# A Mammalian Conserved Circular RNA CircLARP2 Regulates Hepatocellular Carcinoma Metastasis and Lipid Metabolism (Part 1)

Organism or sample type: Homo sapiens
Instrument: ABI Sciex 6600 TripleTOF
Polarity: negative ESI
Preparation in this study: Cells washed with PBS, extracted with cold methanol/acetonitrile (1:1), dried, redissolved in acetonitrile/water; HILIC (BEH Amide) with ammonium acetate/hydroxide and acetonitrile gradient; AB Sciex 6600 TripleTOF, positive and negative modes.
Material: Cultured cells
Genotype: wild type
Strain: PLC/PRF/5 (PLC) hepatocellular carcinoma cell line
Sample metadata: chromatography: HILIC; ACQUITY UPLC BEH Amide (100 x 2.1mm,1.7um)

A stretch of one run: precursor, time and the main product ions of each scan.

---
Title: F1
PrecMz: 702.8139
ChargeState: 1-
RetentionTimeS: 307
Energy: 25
mz_array: [112.9850, 234.9876, 255.0546, 278.9122, 294.8867, 358.3221, 536.4088]
intensity_array: [69, 38, 41, 51, 100, 41, 42]

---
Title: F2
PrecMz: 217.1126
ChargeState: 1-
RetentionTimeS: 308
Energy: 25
mz_array: [87.0079, 96.9594, 115.9201, 120.9539, 127.8695, 133.0172, 136.0252, 146.9606, 148.9486, 148.9588, 154.8975, 158.9740, 159.8234, 159.8598, 170.8823, 175.0651, 217.1128]
intensity_array: [13, 22, 14, 12, 38, 21, 9, 49, 35, 11, 13, 14, 10, 29, 11, 100, 22]

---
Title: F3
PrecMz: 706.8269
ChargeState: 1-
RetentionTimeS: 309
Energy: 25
mz_array: [93.8696, 112.9849, 174.9568, 291.9262, 301.9477, 304.9162, 434.8765]
intensity_array: [27, 54, 58, 30, 28, 79, 100]

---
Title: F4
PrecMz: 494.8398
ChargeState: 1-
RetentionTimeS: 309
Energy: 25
mz_array: [118.0317, 147.9459, 193.1379, 215.9940, 230.2583, 266.0482, 296.8806]
intensity_array: [66, 70, 79, 100, 64, 73, 97]

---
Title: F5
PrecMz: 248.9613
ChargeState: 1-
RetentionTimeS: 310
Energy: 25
mz_array: [112.9849, 180.9120, 180.9238, 180.9734]
intensity_array: [100, 14, 7, 2]

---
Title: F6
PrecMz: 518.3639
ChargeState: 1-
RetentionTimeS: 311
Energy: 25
mz_array: [174.9564, 196.0388, 204.9434, 213.8573, 213.8784, 304.9138, 518.3646]
intensity_array: [36, 13, 12, 22, 33, 19, 100]

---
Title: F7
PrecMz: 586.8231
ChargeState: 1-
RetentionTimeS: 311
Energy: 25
mz_array: [174.9557, 215.2313, 301.9436, 304.9161, 319.3054, 448.4589, 555.2850]
intensity_array: [62, 50, 39, 100, 32, 42, 31]

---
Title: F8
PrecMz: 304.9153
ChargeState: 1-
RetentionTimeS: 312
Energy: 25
mz_array: [146.9607, 174.9559, 304.9154]
intensity_array: [17, 100, 3]

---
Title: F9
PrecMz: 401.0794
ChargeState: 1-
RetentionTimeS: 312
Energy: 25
mz_array: [83.0552, 90.0399, 112.9851, 173.8140, 213.8474, 224.9212, 248.9072, 264.9384, 277.7954, 301.9092, 313.0988, 331.1100, 333.0039, 357.0878]
intensity_array: [18, 18, 100, 21, 88, 20, 23, 30, 24, 37, 27, 78, 32, 57]

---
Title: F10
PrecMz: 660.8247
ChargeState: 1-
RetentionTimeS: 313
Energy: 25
mz_array: [82.0259, 100.0292, 174.9559, 179.8816, 200.1804, 214.0018, 252.9108, 304.9153, 320.8923, 388.8918, 405.1954]
intensity_array: [31, 39, 85, 28, 33, 100, 36, 83, 38, 41, 29]

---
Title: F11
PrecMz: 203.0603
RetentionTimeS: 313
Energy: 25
mz_array: [114.9377, 118.9657, 146.9612, 156.9987, 158.9978, 161.0129, 175.0655, 184.8779, 201.0453, 203.0600]
intensity_array: [8, 10, 2, 8, 4, 100, 2, 2, 2, 22]

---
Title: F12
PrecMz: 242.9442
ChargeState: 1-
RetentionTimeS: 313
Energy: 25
mz_array: [146.9607, 174.9559]
intensity_array: [26, 100]

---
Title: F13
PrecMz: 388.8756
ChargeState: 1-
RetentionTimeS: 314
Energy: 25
mz_array: [140.9242, 143.1535, 146.9611, 174.9557, 184.9511, 199.9322, 212.7998]
intensity_array: [6, 6, 10, 100, 10, 8, 8]

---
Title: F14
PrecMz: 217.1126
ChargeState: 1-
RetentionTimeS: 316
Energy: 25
mz_array: [87.0077, 96.9595, 120.9537, 127.8700, 130.8690, 133.0178, 146.9607, 148.9366, 148.9494, 148.9589, 158.9753, 159.8599, 170.8838, 175.0651, 188.9726, 200.8815, 214.7874, 217.1123]
intensity_array: [15, 19, 11, 33, 7, 11, 44, 7, 32, 15, 8, 37, 13, 100, 8, 9, 20, 24]

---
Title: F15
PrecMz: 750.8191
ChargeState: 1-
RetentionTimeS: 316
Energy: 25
mz_array: [112.9849, 172.0659, 218.0311, 375.4507, 654.5225]
intensity_array: [100, 53, 65, 57, 61]

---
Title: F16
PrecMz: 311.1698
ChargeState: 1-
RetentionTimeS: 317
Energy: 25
mz_array: [146.9607, 174.9558, 242.9444, 282.8787, 311.1689]
intensity_array: [9, 100, 4, 3, 8]

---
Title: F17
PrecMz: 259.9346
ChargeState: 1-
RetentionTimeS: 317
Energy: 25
mz_array: [78.6930, 84.3413, 111.4377, 161.3989, 174.9571, 191.9464, 197.5387, 241.5933]
intensity_array: [11, 10, 8, 8, 12, 100, 9, 10]

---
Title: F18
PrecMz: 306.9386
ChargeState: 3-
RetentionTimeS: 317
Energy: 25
mz_array: [84.3423, 84.8922, 86.1536, 102.9561, 112.9850, 125.8905, 136.4877, 170.9439, 174.9561, 176.9624, 214.9264, 238.8765, 238.9304, 260.9332, 278.9432]
intensity_array: [4, 5, 4, 100, 16, 5, 6, 12, 24, 9, 5, 16, 7, 12, 16]

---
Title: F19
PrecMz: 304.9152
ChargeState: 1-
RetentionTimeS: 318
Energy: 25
mz_array: [146.9607, 174.9559, 304.9170]
intensity_array: [17, 100, 4]

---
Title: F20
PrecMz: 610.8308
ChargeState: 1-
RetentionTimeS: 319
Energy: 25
mz_array: [224.0088, 338.8813, 384.1218, 406.8644, 536.1322]
intensity_array: [50, 100, 59, 93, 57]

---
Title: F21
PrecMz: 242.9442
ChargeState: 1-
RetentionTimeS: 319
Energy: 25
mz_array: [146.9608, 174.9559]
intensity_array: [27, 100]

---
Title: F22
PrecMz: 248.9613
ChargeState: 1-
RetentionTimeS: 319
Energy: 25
mz_array: [112.9849, 180.9118, 180.9230, 180.9732]
intensity_array: [100, 13, 7, 4]

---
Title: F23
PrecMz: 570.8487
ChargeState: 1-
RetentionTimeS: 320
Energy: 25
mz_array: [114.8419, 174.9555, 215.9867, 301.9077, 304.9153, 434.8736]
intensity_array: [11, 26, 13, 13, 100, 31]

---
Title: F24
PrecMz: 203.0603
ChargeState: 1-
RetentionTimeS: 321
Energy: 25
mz_array: [114.9380, 118.9654, 156.9991, 158.9972, 160.8929, 160.9760, 161.0129, 175.0650, 184.9499, 203.0606]
intensity_array: [7, 11, 6, 3, 2, 3, 100, 2, 2, 24]

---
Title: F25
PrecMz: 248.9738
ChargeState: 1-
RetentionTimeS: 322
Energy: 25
mz_array: [112.9849, 180.9121, 180.9238, 180.9728, 248.9740]
intensity_array: [100, 15, 6, 4, 87]

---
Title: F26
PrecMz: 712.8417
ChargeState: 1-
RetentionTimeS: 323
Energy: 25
mz_array: [75.0065, 112.9848, 174.9554, 218.9877, 233.9465, 301.9057, 304.9153, 372.9030]
intensity_array: [12, 28, 17, 11, 13, 15, 100, 30]

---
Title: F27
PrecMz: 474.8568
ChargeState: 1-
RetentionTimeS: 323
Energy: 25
mz_array: [85.0384, 163.1099, 217.9931, 270.8855, 338.8801]
intensity_array: [34, 40, 47, 100, 68]

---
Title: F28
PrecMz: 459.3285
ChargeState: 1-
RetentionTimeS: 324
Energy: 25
mz_array: [85.9958, 174.9553, 254.9192, 299.0676, 434.2891, 459.3285]
intensity_array: [3, 7, 5, 3, 3, 100]

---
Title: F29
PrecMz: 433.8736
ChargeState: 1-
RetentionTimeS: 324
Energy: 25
mz_array: [94.2701, 164.9644, 174.9559, 216.3523]
intensity_array: [35, 29, 100, 32]

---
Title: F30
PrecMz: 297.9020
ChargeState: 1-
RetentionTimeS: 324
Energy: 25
mz_array: [115.8990, 170.1197, 214.9975, 245.7535, 261.2990]
intensity_array: [58, 51, 100, 59, 48]

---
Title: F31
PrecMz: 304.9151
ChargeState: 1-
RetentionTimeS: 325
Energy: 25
mz_array: [146.9607, 174.9559, 304.9143]
intensity_array: [18, 100, 3]

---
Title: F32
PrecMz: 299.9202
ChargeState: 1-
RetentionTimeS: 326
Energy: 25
mz_array: [77.2027, 87.3123, 94.5556, 99.2603, 117.7086, 120.2365, 123.5967, 187.9420, 226.4066, 231.9328]
intensity_array: [37, 50, 41, 43, 37, 38, 46, 100, 47, 54]

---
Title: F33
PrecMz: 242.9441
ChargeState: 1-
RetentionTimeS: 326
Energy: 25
mz_array: [146.9607, 174.9558]
intensity_array: [27, 100]

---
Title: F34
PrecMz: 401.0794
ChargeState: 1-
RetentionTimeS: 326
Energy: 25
mz_array: [112.9849, 119.1057, 169.1107, 180.9723, 214.0491, 248.9081, 248.9603, 264.8767, 301.9461, 313.1037, 331.1101, 357.0914]
intensity_array: [100, 14, 14, 15, 40, 18, 14, 27, 21, 28, 60, 33]

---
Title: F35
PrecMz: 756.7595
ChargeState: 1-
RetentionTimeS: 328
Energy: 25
mz_array: [112.9845, 198.2188, 345.9571, 416.8933]
intensity_array: [100, 54, 57, 85]

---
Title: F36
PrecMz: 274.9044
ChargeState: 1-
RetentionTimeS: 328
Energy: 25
mz_array: [111.8340, 126.9048, 138.9280, 141.5384, 270.5262]
intensity_array: [26, 34, 100, 27, 28]

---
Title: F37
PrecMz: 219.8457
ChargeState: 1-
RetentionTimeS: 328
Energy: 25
mz_array: [129.8677, 173.9803, 201.9123, 219.8457]
intensity_array: [10, 7, 6, 100]

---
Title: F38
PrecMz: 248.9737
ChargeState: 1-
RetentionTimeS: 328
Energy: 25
mz_array: [112.9849, 136.9090, 180.9120, 180.9236, 180.9730, 248.9740]
intensity_array: [100, 2, 12, 7, 4, 88]

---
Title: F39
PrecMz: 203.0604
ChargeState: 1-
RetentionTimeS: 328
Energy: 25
mz_array: [114.9383, 118.9654, 146.9610, 156.9990, 158.9976, 161.0129, 201.0446, 203.0603]
intensity_array: [8, 10, 3, 6, 6, 100, 4, 26]

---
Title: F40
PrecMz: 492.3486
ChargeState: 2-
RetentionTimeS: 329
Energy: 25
mz_array: [90.2947, 134.7967, 174.9550, 180.4999, 209.9594, 254.3726, 278.9153, 288.9359, 371.6230, 492.3500, 907.7881]
intensity_array: [9, 11, 11, 10, 10, 10, 14, 47, 11, 100, 11]
